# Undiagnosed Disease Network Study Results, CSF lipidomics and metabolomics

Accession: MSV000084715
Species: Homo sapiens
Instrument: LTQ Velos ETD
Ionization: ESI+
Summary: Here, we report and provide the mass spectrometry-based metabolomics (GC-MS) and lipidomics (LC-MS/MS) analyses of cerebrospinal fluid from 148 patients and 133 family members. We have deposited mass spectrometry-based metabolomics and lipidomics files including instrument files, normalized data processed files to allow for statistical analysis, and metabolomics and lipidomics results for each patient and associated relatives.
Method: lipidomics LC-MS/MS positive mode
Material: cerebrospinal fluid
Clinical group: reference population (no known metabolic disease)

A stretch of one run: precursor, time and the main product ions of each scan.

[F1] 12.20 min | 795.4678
mz 437.2507 intens 18
mz 611.4185 intens 21
mz 736.7560 intens 12
mz 737.4375 intens 100

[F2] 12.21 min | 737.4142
mz 127.0155 intens 43
mz 179.0468 intens 2
mz 189.0311 intens 12
mz 197.0574 intens 5
mz 227.0681 intens 65
mz 241.0626 intens 5
mz 245.0938 intens 42
mz 281.2476 intens 27
mz 301.1567 intens 5
mz 311.2582 intens 94
mz 401.2089 intens 51
mz 437.2664 intens 100
mz 527.2164 intens 4
mz 611.4069 intens 94

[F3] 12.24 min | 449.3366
mz 92.0475 intens 53
mz 94.9701 intens 45
mz 109.1339 intens 60
mz 116.1229 intens 100
mz 148.8783 intens 51
mz 150.0278 intens 75
mz 181.1921 intens 56
mz 424.2897 intens 50

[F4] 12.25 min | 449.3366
mz 141.1140 intens 48
mz 142.1783 intens 27
mz 290.1244 intens 27
mz 291.0388 intens 52
mz 308.3576 intens 23
mz 364.9368 intens 24
mz 389.0591 intens 65
mz 389.9513 intens 20
mz 391.0161 intens 27
mz 392.0052 intens 25
mz 393.2727 intens 62
mz 412.9802 intens 27
mz 431.3708 intens 100
mz 432.3777 intens 73

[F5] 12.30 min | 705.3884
mz 405.1970 intens 100
mz 405.8651 intens 2
mz 495.1030 intens 17
mz 649.2479 intens 17

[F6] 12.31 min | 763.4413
mz 647.2186 intens 17
mz 648.0290 intens 19
mz 678.3041 intens 29
mz 679.1503 intens 25
mz 703.3867 intens 64
mz 704.6907 intens 44
mz 705.4920 intens 100
mz 706.1744 intens 20
mz 707.3015 intens 21
mz 725.5114 intens 22
mz 727.4494 intens 36
mz 728.3765 intens 25
mz 745.1550 intens 50
mz 746.3516 intens 39

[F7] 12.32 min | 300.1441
mz 178.1239 intens 18
mz 186.1010 intens 27
mz 199.2404 intens 12
mz 215.0365 intens 17
mz 240.8141 intens 12
mz 241.9190 intens 10
mz 244.0804 intens 16
mz 245.2706 intens 11
mz 254.3099 intens 17
mz 256.3026 intens 19
mz 259.0364 intens 9
mz 264.1908 intens 19
mz 282.0719 intens 96
mz 283.1985 intens 100

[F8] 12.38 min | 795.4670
mz 437.2220 intens 12
mz 611.4138 intens 11
mz 710.2614 intens 3
mz 737.3673 intens 100
mz 759.4101 intens 3
mz 777.5192 intens 3

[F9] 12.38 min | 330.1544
mz 145.1045 intens 13
mz 186.0582 intens 21
mz 258.0978 intens 2
mz 330.1554 intens 100

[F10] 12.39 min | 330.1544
mz 145.1255 intens 19
mz 186.0346 intens 100
mz 203.2415 intens 15
mz 207.1668 intens 20
mz 238.2189 intens 14
mz 245.1795 intens 12
mz 258.1188 intens 14
mz 268.2813 intens 39
mz 269.7458 intens 41
mz 271.9059 intens 20
mz 284.3214 intens 17
mz 311.2545 intens 30
mz 312.3490 intens 47
mz 313.1985 intens 24

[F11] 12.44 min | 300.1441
mz 107.9950 intens 11
mz 109.0182 intens 7
mz 171.0613 intens 11
mz 199.1940 intens 10
mz 202.2390 intens 9
mz 240.9804 intens 10
mz 242.0820 intens 12
mz 243.0630 intens 9
mz 263.8016 intens 27
mz 265.0678 intens 7
mz 272.0937 intens 10
mz 282.2903 intens 100
mz 283.2260 intens 96
mz 285.2271 intens 12

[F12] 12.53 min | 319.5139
mz 109.1250 intens 11
mz 149.1381 intens 15
mz 151.0729 intens 39
mz 165.1677 intens 11
mz 190.9594 intens 13
mz 207.2568 intens 11
mz 237.0315 intens 10
mz 258.9084 intens 26
mz 259.8905 intens 12
mz 261.0050 intens 18
mz 263.1638 intens 36
mz 283.1188 intens 17
mz 301.1417 intens 100
mz 302.1825 intens 14

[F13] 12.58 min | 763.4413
mz 120.9779 intens 2
mz 195.0420 intens 17
mz 208.8004 intens 2
mz 274.7112 intens 2
mz 405.2403 intens 100
mz 439.1288 intens 29
mz 470.4909 intens 3
mz 495.1909 intens 45
mz 561.7480 intens 2
mz 593.7636 intens 3
mz 606.4158 intens 2
mz 649.3251 intens 5
mz 674.4179 intens 3
mz 763.4373 intens 69

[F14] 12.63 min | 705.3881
mz 405.1907 intens 100
mz 405.8303 intens 2
mz 495.1390 intens 17
mz 649.2427 intens 18

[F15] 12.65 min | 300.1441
mz 148.0921 intens 6
mz 168.0126 intens 5
mz 180.1617 intens 3
mz 182.0099 intens 3
mz 200.1041 intens 6
mz 210.2511 intens 3
mz 214.9594 intens 6
mz 232.1794 intens 3
mz 239.9802 intens 15
mz 245.0589 intens 15
mz 258.2739 intens 4
mz 269.8478 intens 5
mz 282.2038 intens 49
mz 283.1548 intens 100

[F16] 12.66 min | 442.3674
mz 257.1771 intens 12
mz 309.3650 intens 16
mz 313.2456 intens 77
mz 357.1234 intens 100
mz 358.2527 intens 15
mz 368.6654 intens 84
mz 369.3775 intens 70
mz 382.1389 intens 21
mz 383.0907 intens 15
mz 384.3441 intens 32
mz 385.2096 intens 47
mz 398.7428 intens 13
mz 424.2997 intens 42
mz 425.2895 intens 55

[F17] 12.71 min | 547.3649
mz 210.2668 intens 13
mz 237.2644 intens 13
mz 399.1663 intens 8
mz 429.1921 intens 9
mz 431.2288 intens 7
mz 487.0424 intens 19
mz 488.5433 intens 9
mz 489.3418 intens 14
mz 503.1311 intens 9
mz 511.0962 intens 14
mz 512.1876 intens 8
mz 528.5615 intens 19
mz 529.4538 intens 55
mz 530.3876 intens 100

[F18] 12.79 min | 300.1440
mz 123.1649 intens 7
mz 168.0525 intens 7
mz 213.1164 intens 6
mz 214.9983 intens 12
mz 226.2875 intens 23
mz 240.2974 intens 20
mz 242.2440 intens 9
mz 243.1113 intens 8
mz 258.1754 intens 10
mz 258.8818 intens 9
mz 264.1502 intens 8
mz 272.2259 intens 14
mz 282.1135 intens 35
mz 283.2479 intens 100

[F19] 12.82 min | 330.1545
mz 130.0744 intens 7
mz 145.1448 intens 26
mz 186.0732 intens 100
mz 187.2075 intens 7
mz 207.0493 intens 32
mz 245.2176 intens 9
mz 255.0137 intens 10
mz 257.9670 intens 21
mz 268.2625 intens 41
mz 270.1190 intens 77
mz 272.2159 intens 15
mz 287.3072 intens 7
mz 295.1368 intens 11
mz 313.2419 intens 15

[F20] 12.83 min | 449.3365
mz 106.0002 intens 8
mz 107.1466 intens 8
mz 113.0000 intens 17
mz 149.0230 intens 15
mz 164.2069 intens 8
mz 169.0262 intens 100
mz 186.9658 intens 7
mz 228.9533 intens 8
mz 388.8359 intens 11
mz 398.8903 intens 8
mz 427.9998 intens 7

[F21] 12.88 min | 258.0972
mz 93.0370 intens 16
mz 138.0563 intens 15
mz 155.0626 intens 12
mz 168.0721 intens 22
mz 173.8865 intens 23
mz 186.0322 intens 18
mz 198.0394 intens 80
mz 199.9572 intens 24
mz 201.2085 intens 21
mz 216.1404 intens 28
mz 216.9106 intens 17
mz 220.2730 intens 20
mz 240.2025 intens 38
mz 241.2347 intens 100

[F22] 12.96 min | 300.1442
mz 81.0492 intens 6
mz 100.1171 intens 16
mz 124.1250 intens 7
mz 174.0740 intens 12
mz 183.1787 intens 15
mz 214.7969 intens 6
mz 239.9962 intens 17
mz 241.2342 intens 7
mz 242.2859 intens 7
mz 243.1821 intens 7
mz 253.2007 intens 6
mz 255.1423 intens 6
mz 282.2751 intens 51
mz 283.2556 intens 100

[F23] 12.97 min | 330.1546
mz 73.0702 intens 10
mz 145.0762 intens 23
mz 186.0733 intens 100
mz 187.0935 intens 8
mz 207.2076 intens 20
mz 237.2322 intens 9
mz 258.0889 intens 26
mz 268.2872 intens 45
mz 269.2000 intens 8
mz 270.1512 intens 40
mz 272.0348 intens 17
mz 311.2894 intens 19
mz 312.3166 intens 57
mz 313.2086 intens 23

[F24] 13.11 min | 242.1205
mz 137.1825 intens 3
mz 144.0424 intens 14
mz 156.2036 intens 15
mz 168.1559 intens 2
mz 174.2011 intens 17
mz 183.0304 intens 18
mz 185.0373 intens 15
mz 188.0898 intens 5
mz 193.9948 intens 14
mz 199.9539 intens 43
mz 200.8336 intens 12
mz 214.2465 intens 15
mz 224.1990 intens 100
mz 225.2767 intens 22

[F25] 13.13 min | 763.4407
mz 107.9960 intens 3
mz 271.9149 intens 3
mz 365.6795 intens 4
mz 369.1816 intens 8
mz 391.2314 intens 5
mz 439.1283 intens 37
mz 462.5219 intens 4
mz 495.1910 intens 67
mz 537.0259 intens 3
mz 579.3806 intens 100
mz 600.4578 intens 3
mz 705.3868 intens 11
mz 713.4093 intens 3
mz 763.4384 intens 57

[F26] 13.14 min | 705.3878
mz 147.1170 intens 2
mz 179.0469 intens 2
mz 181.0261 intens 12
mz 195.0418 intens 2
mz 283.1093 intens 3
mz 313.1200 intens 23
mz 369.1827 intens 24
mz 383.0663 intens 2
mz 391.2245 intens 25
mz 439.1284 intens 63
mz 495.1912 intens 65
mz 523.3186 intens 4
mz 579.3812 intens 100
mz 705.3896 intens 4

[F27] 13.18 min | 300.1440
mz 91.0828 intens 9
mz 97.0551 intens 13
mz 232.2192 intens 8
mz 237.1459 intens 9
mz 239.1476 intens 10
mz 240.2090 intens 11
mz 241.0276 intens 18
mz 245.0308 intens 13
mz 265.2693 intens 8
mz 270.0414 intens 9
mz 281.1918 intens 11
mz 282.2504 intens 53
mz 283.2472 intens 100
mz 285.1604 intens 13

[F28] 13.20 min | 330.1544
mz 133.0007 intens 10
mz 145.0927 intens 26
mz 186.0317 intens 100
mz 207.1982 intens 33
mz 238.2465 intens 14
mz 258.1653 intens 14
mz 268.2950 intens 46
mz 270.2728 intens 56
mz 271.3112 intens 15
mz 272.1977 intens 26
mz 284.0974 intens 9
mz 311.2560 intens 18
mz 312.3337 intens 55
mz 313.2003 intens 43

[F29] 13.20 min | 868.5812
mz 184.0732 intens 14
mz 369.3615 intens 8
mz 370.9229 intens 8
mz 432.1828 intens 9
mz 510.3806 intens 100
mz 588.3415 intens 8
mz 604.3094 intens 9
mz 614.2732 intens 20
mz 650.3416 intens 49
mz 670.3386 intens 54
mz 754.4612 intens 13
mz 808.4911 intens 21
mz 810.5291 intens 76
mz 838.5007 intens 11

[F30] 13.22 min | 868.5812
mz 432.1379 intens 3
mz 510.4819 intens 3
mz 588.2737 intens 6
mz 650.3307 intens 24
mz 782.4097 intens 5
mz 783.3210 intens 9
mz 808.3458 intens 8
mz 809.5297 intens 5
mz 810.4810 intens 100
mz 811.7415 intens 3
mz 822.5154 intens 6
mz 838.4132 intens 6
mz 850.4553 intens 6
mz 851.5024 intens 4

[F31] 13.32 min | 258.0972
mz 109.1491 intens 23
mz 148.1524 intens 20
mz 159.1884 intens 25
mz 175.1509 intens 25
mz 186.0177 intens 26
mz 198.0232 intens 19
mz 198.9741 intens 23
mz 200.0237 intens 27
mz 214.1989 intens 19
mz 216.2656 intens 21
mz 223.0355 intens 25
mz 230.2841 intens 33
mz 240.0858 intens 93
mz 241.1301 intens 100

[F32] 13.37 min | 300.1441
mz 106.0357 intens 77
mz 145.1436 intens 11
mz 168.0340 intens 34
mz 215.0810 intens 16
mz 226.1620 intens 9
mz 240.9346 intens 30
mz 242.2509 intens 45
mz 243.1078 intens 33
mz 253.9348 intens 10
mz 258.2433 intens 10
mz 264.0779 intens 13
mz 264.8946 intens 15
mz 282.2625 intens 100
mz 283.2931 intens 81

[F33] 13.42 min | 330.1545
mz 145.1542 intens 35
mz 186.0965 intens 100
mz 207.1272 intens 21
mz 213.2698 intens 16
mz 238.2162 intens 12
mz 256.2663 intens 10
mz 258.1317 intens 27
mz 267.2498 intens 10
mz 268.2022 intens 38
mz 270.1847 intens 56
mz 272.2131 intens 20
mz 311.3792 intens 27
mz 312.2648 intens 55
mz 313.2246 intens 35

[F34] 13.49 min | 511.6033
mz 323.1262 intens 25
mz 371.2692 intens 24
mz 375.3198 intens 16
mz 420.8199 intens 18
mz 425.6846 intens 20
mz 426.8255 intens 45
mz 448.8696 intens 17
mz 451.2506 intens 100
mz 452.2711 intens 20
mz 453.1068 intens 49
mz 468.8124 intens 21
mz 493.3709 intens 72
mz 494.4010 intens 43
mz 502.7319 intens 90

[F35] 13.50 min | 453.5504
mz 111.0663 intens 6
mz 153.0771 intens 68
mz 453.5514 intens 100

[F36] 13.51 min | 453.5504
mz 111.0649 intens 15
mz 153.0596 intens 100
mz 154.0810 intens 7

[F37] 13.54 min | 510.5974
mz 372.0026 intens 6
mz 425.0255 intens 8
mz 425.8976 intens 7
mz 442.5104 intens 7
mz 446.9803 intens 7
mz 450.0566 intens 26
mz 450.8938 intens 15
mz 452.3747 intens 100
mz 464.4827 intens 10
mz 474.2058 intens 26
mz 475.2690 intens 6
mz 492.3176 intens 39
mz 493.3255 intens 74
mz 501.3362 intens 15

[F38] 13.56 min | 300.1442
mz 127.1692 intens 16
mz 184.1097 intens 13
mz 208.1944 intens 12
mz 211.1556 intens 10
mz 240.0743 intens 62
mz 241.2094 intens 11
mz 242.0431 intens 10
mz 245.2424 intens 10
mz 254.0723 intens 10
mz 262.0851 intens 10
mz 265.0535 intens 18
mz 281.0934 intens 9
mz 282.2128 intens 41
mz 283.2115 intens 100

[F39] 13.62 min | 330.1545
mz 145.1045 intens 13
mz 186.0582 intens 22
mz 258.0979 intens 2
mz 330.1555 intens 100

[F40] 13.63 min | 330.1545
mz 186.0926 intens 100
mz 207.1412 intens 25
mz 216.8147 intens 9
mz 258.1662 intens 32
mz 268.2772 intens 60
mz 270.1931 intens 74
mz 271.0552 intens 16
mz 272.0764 intens 13
mz 274.1626 intens 11
mz 287.1064 intens 16
mz 294.0740 intens 25
mz 311.2903 intens 26
mz 312.1753 intens 82
mz 313.1830 intens 30

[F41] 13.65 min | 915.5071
mz 511.2782 intens 13
mz 525.2333 intens 49
mz 824.3969 intens 8
mz 825.4268 intens 100

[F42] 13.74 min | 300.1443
mz 108.0843 intens 5
mz 161.1189 intens 10
mz 170.8643 intens 3
mz 181.9179 intens 4
mz 200.0626 intens 4
mz 213.9270 intens 3
mz 214.9130 intens 4
mz 238.1479 intens 8
mz 240.0057 intens 16
mz 240.8783 intens 5
mz 245.0759 intens 3
mz 282.1507 intens 11
mz 283.2605 intens 45
mz 300.1452 intens 100

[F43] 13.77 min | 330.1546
mz 145.1594 intens 21
mz 186.0297 intens 100
mz 187.0578 intens 9
mz 207.1742 intens 19
mz 237.2869 intens 11
mz 238.2234 intens 19
mz 256.2408 intens 10
mz 258.1491 intens 11
mz 268.2837 intens 39
mz 270.2382 intens 37
mz 272.1900 intens 13
mz 311.3242 intens 19
mz 312.2889 intens 52
mz 313.2217 intens 26

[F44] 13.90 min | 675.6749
mz 111.1168 intens 3
mz 156.8159 intens 3
mz 170.1053 intens 3
mz 184.0733 intens 100
mz 185.0767 intens 29
mz 186.0780 intens 17
mz 303.3046 intens 5
mz 321.3138 intens 9
mz 325.2270 intens 4
mz 338.3420 intens 16
mz 446.9003 intens 4

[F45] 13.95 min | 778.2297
mz 355.1219 intens 8
mz 356.0290 intens 9
mz 371.0814 intens 14
mz 373.0330 intens 9
mz 428.9899 intens 6
mz 430.9775 intens 10
mz 445.0499 intens 10
mz 503.0859 intens 14
mz 504.0845 intens 12
mz 505.1039 intens 25
mz 521.1580 intens 9
mz 741.8236 intens 11
mz 743.1539 intens 100
mz 761.6241 intens 7

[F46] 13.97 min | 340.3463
mz 111.0970 intens 2
mz 185.2080 intens 2
mz 213.2487 intens 3
mz 241.2949 intens 4
mz 255.2303 intens 4
mz 269.2820 intens 2
mz 270.3105 intens 3
mz 283.2822 intens 3
mz 284.2901 intens 3
mz 303.3358 intens 4
mz 304.3379 intens 28
mz 305.3209 intens 47
mz 322.3528 intens 53
mz 323.3582 intens 100

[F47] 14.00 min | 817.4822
mz 264.9626 intens 3
mz 282.9288 intens 100
mz 535.4160 intens 29
mz 547.1736 intens 2
mz 557.3951 intens 25
mz 575.4183 intens 5

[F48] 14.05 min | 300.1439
mz 109.0278 intens 4
mz 167.9559 intens 8
mz 196.1796 intens 5
mz 227.1307 intens 6
mz 240.1716 intens 5
mz 243.2196 intens 8
mz 245.1766 intens 8
mz 258.1722 intens 21
mz 258.8675 intens 10
mz 265.2316 intens 5
mz 270.1065 intens 5
mz 272.1505 intens 4
mz 282.2189 intens 37
mz 283.2594 intens 100

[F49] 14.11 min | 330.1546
mz 145.0479 intens 24
mz 186.0066 intens 100
mz 207.2096 intens 25
mz 238.2872 intens 9
mz 256.2068 intens 16
mz 258.1926 intens 18
mz 268.2566 intens 27
mz 270.2179 intens 39
mz 270.9251 intens 12
mz 272.1383 intens 20
mz 293.9695 intens 9
mz 311.3124 intens 13
mz 312.2104 intens 46
mz 313.1952 intens 13

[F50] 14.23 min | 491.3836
mz 156.1372 intens 17
mz 159.0981 intens 16
mz 164.9203 intens 67
mz 174.1486 intens 88
mz 270.2420 intens 33
mz 316.0174 intens 10
mz 323.0587 intens 18
mz 357.1461 intens 48
mz 371.1626 intens 100
mz 372.1674 intens 10
mz 379.1226 intens 84
mz 381.1860 intens 15
mz 435.1844 intens 42
mz 474.1995 intens 26

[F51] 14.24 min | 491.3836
mz 174.1597 intens 30
mz 270.2834 intens 29
mz 283.2303 intens 18
mz 417.2962 intens 23
mz 431.2590 intens 55
mz 433.3424 intens 22
mz 435.1806 intens 100
mz 447.0021 intens 15
mz 455.1843 intens 64
mz 456.1906 intens 32
mz 472.5047 intens 24
mz 473.4361 intens 67
mz 474.4287 intens 39
mz 483.0007 intens 77

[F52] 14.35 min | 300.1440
mz 111.0849 intens 10
mz 125.0916 intens 9
mz 187.2194 intens 10
mz 197.1171 intens 9
mz 212.0715 intens 13
mz 214.9242 intens 12
mz 240.1218 intens 36
mz 241.1378 intens 21
mz 242.1201 intens 8
mz 251.2123 intens 6
mz 257.8072 intens 10
mz 282.2271 intens 77
mz 283.2337 intens 100
mz 285.2988 intens 6

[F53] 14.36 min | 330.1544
mz 145.1080 intens 7
mz 186.1216 intens 18
mz 207.1727 intens 3
mz 237.2191 intens 3
mz 238.2082 intens 3
mz 258.1182 intens 8
mz 268.2141 intens 12
mz 269.2785 intens 6
mz 270.1630 intens 13
mz 272.0067 intens 4
mz 311.2864 intens 4
mz 312.3379 intens 11
mz 313.2271 intens 6
mz 330.1502 intens 100

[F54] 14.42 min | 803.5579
mz 203.0706 intens 6
mz 204.1076 intens 5
mz 219.1093 intens 100
mz 220.1185 intens 70
mz 221.1101 intens 19
mz 561.1626 intens 3
mz 562.1994 intens 2
mz 729.4681 intens 4
mz 730.4307 intens 10
mz 784.8450 intens 5
mz 786.3030 intens 80

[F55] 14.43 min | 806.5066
mz 241.1306 intens 6
mz 370.1254 intens 35
mz 588.3234 intens 72
mz 806.5149 intens 100

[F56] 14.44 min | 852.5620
mz 465.2471 intens 19
mz 552.2470 intens 11
mz 634.3552 intens 19
mz 639.5851 intens 11
mz 712.5048 intens 12
mz 734.6083 intens 9
mz 765.3714 intens 100
mz 767.2144 intens 12
mz 794.3765 intens 14
mz 795.2853 intens 8
mz 796.3906 intens 7
mz 808.4047 intens 13
mz 834.4067 intens 64
mz 835.5342 intens 8

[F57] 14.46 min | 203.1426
mz 69.0852 intens 19
mz 107.1386 intens 19
mz 109.1118 intens 26
mz 119.1008 intens 16
mz 121.0005 intens 50
mz 123.1212 intens 37
mz 143.1544 intens 51
mz 144.9301 intens 30
mz 157.0911 intens 30
mz 161.1303 intens 100
mz 161.9687 intens 57
mz 175.1943 intens 92
mz 185.2335 intens 91
mz 188.1483 intens 53

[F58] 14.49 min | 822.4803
mz 300.0876 intens 10
mz 343.1691 intens 3
mz 386.1328 intens 12
mz 518.2583 intens 35
mz 548.2314 intens 6
mz 604.2548 intens 95
mz 737.1149 intens 3
mz 762.4721 intens 3
mz 763.4283 intens 3
mz 766.3824 intens 88
mz 786.0839 intens 2
mz 804.4005 intens 3
mz 805.4918 intens 4
mz 822.4777 intens 100

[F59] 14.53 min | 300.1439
mz 105.9461 intens 8
mz 169.2107 intens 4
mz 186.1924 intens 5
mz 197.0104 intens 4
mz 200.0437 intens 3
mz 208.7797 intens 6
mz 223.2583 intens 5
mz 240.1405 intens 15
mz 240.9505 intens 4
mz 241.9601 intens 19
mz 264.9108 intens 6
mz 272.2016 intens 8
mz 282.2371 intens 100
mz 283.1154 intens 32

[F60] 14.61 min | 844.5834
mz 370.0870 intens 20
mz 465.3596 intens 21
mz 518.1219 intens 34
mz 589.8432 intens 20
mz 626.2419 intens 22
mz 662.2856 intens 15
mz 728.4302 intens 20
mz 759.8776 intens 78
mz 784.3178 intens 35
mz 785.4001 intens 37
mz 807.1722 intens 18
mz 808.9543 intens 26
mz 826.5020 intens 27
mz 844.5917 intens 100

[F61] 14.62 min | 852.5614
mz 525.2959 intens 24
mz 736.1575 intens 24
mz 749.6505 intens 24
mz 767.0991 intens 24
mz 767.7631 intens 23
mz 792.4717 intens 34
mz 793.5431 intens 37
mz 794.3396 intens 92
mz 795.0317 intens 54
mz 810.1210 intens 31
mz 815.8765 intens 24
mz 816.7563 intens 40
mz 834.4557 intens 100
mz 835.4393 intens 48

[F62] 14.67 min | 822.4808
mz 257.2116 intens 9
mz 370.1836 intens 11
mz 386.1461 intens 8
mz 518.3574 intens 5
mz 548.3896 intens 6
mz 588.4236 intens 13
mz 604.3243 intens 62
mz 737.3871 intens 11
mz 764.1368 intens 10
mz 765.0912 intens 7
mz 766.4687 intens 100
mz 786.3970 intens 6
mz 794.5783 intens 31
mz 803.8639 intens 5

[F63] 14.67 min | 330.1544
mz 145.1044 intens 13
mz 186.0580 intens 22
mz 258.0977 intens 2
mz 330.1551 intens 100

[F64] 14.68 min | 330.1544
mz 145.1091 intens 33
mz 186.1052 intens 100
mz 207.1339 intens 22
mz 237.1570 intens 15
mz 258.1889 intens 16
mz 268.3060 intens 58
mz 269.3134 intens 28
mz 270.2528 intens 53
mz 270.9855 intens 12
mz 272.0007 intens 18
mz 294.2283 intens 18
mz 311.2346 intens 23
mz 312.2666 intens 32
mz 313.2275 intens 21

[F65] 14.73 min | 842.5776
mz 464.3210 intens 22
mz 535.2216 intens 26
mz 699.2324 intens 21
mz 716.5565 intens 22
mz 726.5635 intens 18
mz 740.5712 intens 44
mz 756.7888 intens 38
mz 757.7098 intens 45
mz 759.9496 intens 20
mz 761.5220 intens 35
mz 779.3837 intens 18
mz 783.2826 intens 95
mz 784.2321 intens 78
mz 824.4836 intens 100

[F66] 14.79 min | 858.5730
mz 577.2523 intens 34
mz 640.3224 intens 60
mz 741.1355 intens 38
mz 742.8527 intens 54
mz 773.0999 intens 100
mz 773.9385 intens 36
mz 795.3875 intens 32
mz 798.3960 intens 71
mz 799.1832 intens 50
mz 800.3665 intens 97
mz 801.3053 intens 29
mz 822.2335 intens 78
mz 840.4802 intens 66
mz 841.4814 intens 34

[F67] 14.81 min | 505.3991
mz 206.1410 intens 13
mz 385.1400 intens 12
mz 407.3015 intens 70
mz 419.9134 intens 20
mz 420.8442 intens 24
mz 445.1010 intens 32
mz 446.1024 intens 16
mz 447.3735 intens 33
mz 469.0667 intens 15
mz 469.9628 intens 18
mz 487.3874 intens 71
mz 488.2430 intens 52
mz 496.8157 intens 100
mz 497.4217 intens 35

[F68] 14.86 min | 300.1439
mz 153.1070 intens 8
mz 170.1272 intens 8
mz 181.1638 intens 6
mz 196.0747 intens 8
mz 225.0891 intens 7
mz 226.1694 intens 9
mz 240.2388 intens 23
mz 241.0688 intens 15
mz 244.1633 intens 8
mz 258.9865 intens 21
mz 264.2633 intens 38
mz 270.2325 intens 12
mz 282.0121 intens 67
mz 283.2162 intens 100

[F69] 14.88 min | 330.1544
mz 145.1665 intens 19
mz 186.1294 intens 100
mz 187.1938 intens 9
mz 207.2118 intens 21
mz 254.1732 intens 9
mz 255.1195 intens 10
mz 256.1943 intens 11
mz 258.0418 intens 17
mz 268.3015 intens 49
mz 269.7625 intens 20
mz 272.2451 intens 13
mz 311.2145 intens 16
mz 312.2817 intens 48
mz 313.1547 intens 28

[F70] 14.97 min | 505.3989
mz 371.2636 intens 25
mz 384.7966 intens 20
mz 407.2776 intens 64
mz 445.0216 intens 28
mz 446.1753 intens 31
mz 447.2283 intens 52
mz 460.7473 intens 22
mz 469.1276 intens 19
mz 469.9646 intens 29
mz 477.9258 intens 21
mz 487.3355 intens 57
mz 488.4473 intens 100
mz 496.9442 intens 77
mz 497.5650 intens 21

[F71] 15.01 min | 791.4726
mz 402.2546 intens 17
mz 403.1880 intens 14
mz 491.3200 intens 13
mz 509.2355 intens 52
mz 510.2612 intens 70
mz 665.5163 intens 14
mz 673.3519 intens 7
mz 675.2062 intens 9
mz 706.1962 intens 13
mz 707.0377 intens 13
mz 733.4384 intens 100
mz 755.6125 intens 13
mz 773.5444 intens 21
mz 774.5593 intens 9

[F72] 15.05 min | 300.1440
mz 111.0292 intens 4
mz 127.1115 intens 3
mz 167.9603 intens 12
mz 182.2369 intens 4
mz 199.1683 intens 5
mz 202.0148 intens 10
mz 226.1847 intens 3
mz 240.0716 intens 17
mz 241.0141 intens 13
mz 241.9565 intens 6
mz 243.0184 intens 10
mz 255.2045 intens 6
mz 282.1188 intens 60
mz 283.2206 intens 100

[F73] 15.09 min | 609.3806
mz 309.0943 intens 11
mz 363.1851 intens 8
mz 419.2849 intens 67
mz 475.3187 intens 100
mz 489.3954 intens 9
mz 521.4217 intens 8
mz 549.1838 intens 22
mz 550.8663 intens 35
mz 551.7374 intens 11
mz 553.3385 intens 27
mz 571.2238 intens 16
mz 572.8918 intens 10
mz 591.5244 intens 26
mz 592.3306 intens 25

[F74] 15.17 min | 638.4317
mz 384.4519 intens 17
mz 450.7318 intens 11
mz 469.3862 intens 24
mz 470.4101 intens 34
mz 548.6215 intens 34
mz 553.1462 intens 23
mz 578.2713 intens 17
mz 580.2795 intens 14
mz 581.3196 intens 31
mz 582.2476 intens 100
mz 602.2272 intens 14
mz 620.5244 intens 29
mz 621.4563 intens 27
mz 629.8689 intens 30

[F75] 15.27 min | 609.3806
mz 184.1190 intens 45
mz 325.2612 intens 41
mz 419.2132 intens 38
mz 470.4420 intens 22
mz 475.3294 intens 32
mz 489.2378 intens 24
mz 523.3951 intens 27
mz 548.9378 intens 45
mz 549.9545 intens 43
mz 551.2537 intens 80
mz 573.2915 intens 55
mz 579.2131 intens 33
mz 591.4833 intens 100
mz 592.4380 intens 65

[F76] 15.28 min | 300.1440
mz 135.1075 intens 10
mz 154.1756 intens 12
mz 168.1258 intens 10
mz 199.0027 intens 8
mz 200.0778 intens 29
mz 215.0962 intens 16
mz 232.2094 intens 13
mz 255.9913 intens 9
mz 258.2754 intens 14
mz 259.1920 intens 24
mz 264.0488 intens 13
mz 272.1070 intens 11
mz 282.2758 intens 100
mz 283.2740 intens 95

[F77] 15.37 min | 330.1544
mz 130.1277 intens 7
mz 145.1001 intens 25
mz 186.0971 intens 100
mz 207.1497 intens 24
mz 213.1810 intens 10
mz 229.1096 intens 7
mz 255.2442 intens 7
mz 256.3171 intens 8
mz 268.2794 intens 35
mz 273.2020 intens 7
mz 287.1744 intens 7
mz 311.3206 intens 11
mz 312.2730 intens 39
mz 313.1951 intens 29

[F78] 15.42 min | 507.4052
mz 224.9443 intens 56
mz 253.0557 intens 25
mz 395.0476 intens 56
mz 447.1882 intens 36
mz 448.3650 intens 100
mz 449.2360 intens 48
mz 471.3462 intens 65
mz 477.2368 intens 27
mz 488.8675 intens 18
mz 489.5533 intens 56
mz 491.2649 intens 24
mz 495.3291 intens 22
mz 498.8431 intens 53
mz 499.4963 intens 19

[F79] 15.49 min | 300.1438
mz 168.0675 intens 42
mz 189.0845 intens 24
mz 199.0783 intens 7
mz 215.0228 intens 6
mz 224.9919 intens 6
mz 240.2661 intens 69
mz 241.1449 intens 18
mz 242.0181 intens 30
mz 243.1216 intens 16
mz 245.2726 intens 31
mz 258.1408 intens 19
mz 258.8012 intens 33
mz 282.1613 intens 57
mz 283.1979 intens 100

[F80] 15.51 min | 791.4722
mz 120.9660 intens 24
mz 147.8335 intens 7
mz 184.0708 intens 6
mz 362.2703 intens 7
mz 369.1870 intens 9
mz 384.2554 intens 10
mz 419.2525 intens 8
mz 431.2734 intens 7
mz 439.1263 intens 31
mz 482.2280 intens 10
mz 495.1899 intens 52
mz 524.5726 intens 7
mz 607.4111 intens 100
mz 791.4652 intens 70

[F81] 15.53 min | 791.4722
mz 430.1649 intens 10
mz 431.1298 intens 5
mz 459.4933 intens 2
mz 481.1465 intens 13
mz 482.1816 intens 11
mz 706.1339 intens 3
mz 723.7631 intens 3
mz 731.3245 intens 4
mz 732.4734 intens 6
mz 733.3714 intens 100
mz 734.0291 intens 7
mz 755.1757 intens 5
mz 773.4371 intens 7
mz 774.4402 intens 6

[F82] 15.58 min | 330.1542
mz 145.1464 intens 45
mz 186.1002 intens 100
mz 207.2000 intens 34
mz 234.2131 intens 18
mz 237.2843 intens 14
mz 256.3036 intens 25
mz 258.0831 intens 19
mz 270.1279 intens 72
mz 270.8916 intens 17
mz 272.0077 intens 14
mz 293.9635 intens 14
mz 311.2294 intens 30
mz 312.3274 intens 90
mz 313.2508 intens 30

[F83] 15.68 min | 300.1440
mz 144.1657 intens 14
mz 168.0857 intens 17
mz 170.9492 intens 21
mz 186.1897 intens 10
mz 199.2231 intens 12
mz 240.0560 intens 26
mz 241.1792 intens 53
mz 242.1873 intens 13
mz 254.1942 intens 14
mz 255.1405 intens 19
mz 258.0869 intens 24
mz 258.8093 intens 15
mz 282.2124 intens 53
mz 283.2339 intens 100

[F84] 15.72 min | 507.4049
mz 225.0357 intens 35
mz 253.1208 intens 59
mz 271.0875 intens 25
mz 384.4512 intens 33
mz 387.1005 intens 22
mz 395.1162 intens 53
mz 447.3554 intens 74
mz 448.4076 intens 58
mz 449.3602 intens 71
mz 462.7013 intens 30
mz 471.3055 intens 38
mz 489.3375 intens 100
mz 498.8374 intens 23
mz 499.5031 intens 24

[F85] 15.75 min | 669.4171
mz 164.9217 intens 11
mz 181.0248 intens 10
mz 283.2655 intens 10
mz 313.1218 intens 23
mz 369.1829 intens 73
mz 370.1862 intens 11
mz 499.2403 intens 100
mz 555.3039 intens 83
mz 556.3049 intens 19
mz 557.2093 intens 37
mz 611.3652 intens 15
mz 613.2681 intens 70
mz 614.2729 intens 10
mz 664.1477 intens 10

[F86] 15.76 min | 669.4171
mz 369.2008 intens 6
mz 548.3647 intens 3
mz 551.3608 intens 4
mz 553.0900 intens 3
mz 557.1998 intens 4
mz 584.9944 intens 4
mz 606.2485 intens 5
mz 609.1651 intens 8
mz 611.2823 intens 42
mz 612.0533 intens 5
mz 613.2096 intens 100
mz 650.9073 intens 4
mz 651.6107 intens 7
mz 652.5732 intens 5

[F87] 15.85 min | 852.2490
mz 281.0001 intens 5
mz 354.9728 intens 29
mz 355.9614 intens 10
mz 357.0251 intens 17
mz 371.0595 intens 7
mz 373.1150 intens 8
mz 431.0541 intens 8
mz 445.0632 intens 7
mz 446.0756 intens 6
mz 447.0500 intens 9
mz 504.0530 intens 6
mz 505.1327 intens 13
mz 579.1249 intens 10
mz 816.9496 intens 100

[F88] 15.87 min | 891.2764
mz 609.6206 intens 40
mz 631.7422 intens 39
mz 697.7153 intens 100
mz 698.6439 intens 23
mz 728.4262 intens 25
mz 773.2649 intens 24
mz 806.1156 intens 31
mz 830.4857 intens 42
mz 831.5441 intens 98
mz 832.7659 intens 29
mz 833.5497 intens 53
mz 841.4893 intens 27
mz 855.1225 intens 41
mz 873.3102 intens 98

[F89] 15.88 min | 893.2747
mz 632.5208 intens 27
mz 697.5598 intens 67
mz 777.4922 intens 24
mz 807.6085 intens 67
mz 808.4275 intens 100
mz 832.4929 intens 27
mz 833.6143 intens 46
mz 834.6296 intens 35
mz 835.4058 intens 42
mz 855.3627 intens 19
mz 857.0347 intens 51
mz 857.7128 intens 32
mz 862.3698 intens 23
mz 874.9869 intens 50

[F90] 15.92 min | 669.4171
mz 95.9474 intens 20
mz 109.0150 intens 19
mz 159.1202 intens 18
mz 174.0302 intens 18
mz 208.0056 intens 27
mz 310.0995 intens 17
mz 313.1186 intens 26
mz 369.1831 intens 100
mz 400.6908 intens 17
mz 500.0015 intens 18
mz 555.2986 intens 31
mz 555.6201 intens 22
mz 557.2038 intens 39
mz 613.2731 intens 85

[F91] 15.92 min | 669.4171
mz 369.1595 intens 10
mz 476.3448 intens 4
mz 548.3544 intens 4
mz 557.1807 intens 10
mz 584.1859 intens 8
mz 606.2790 intens 5
mz 609.4866 intens 5
mz 611.3192 intens 31
mz 613.2707 intens 100
mz 633.2915 intens 9
mz 650.9650 intens 21
mz 651.7811 intens 8
mz 652.5648 intens 11
mz 660.4770 intens 4
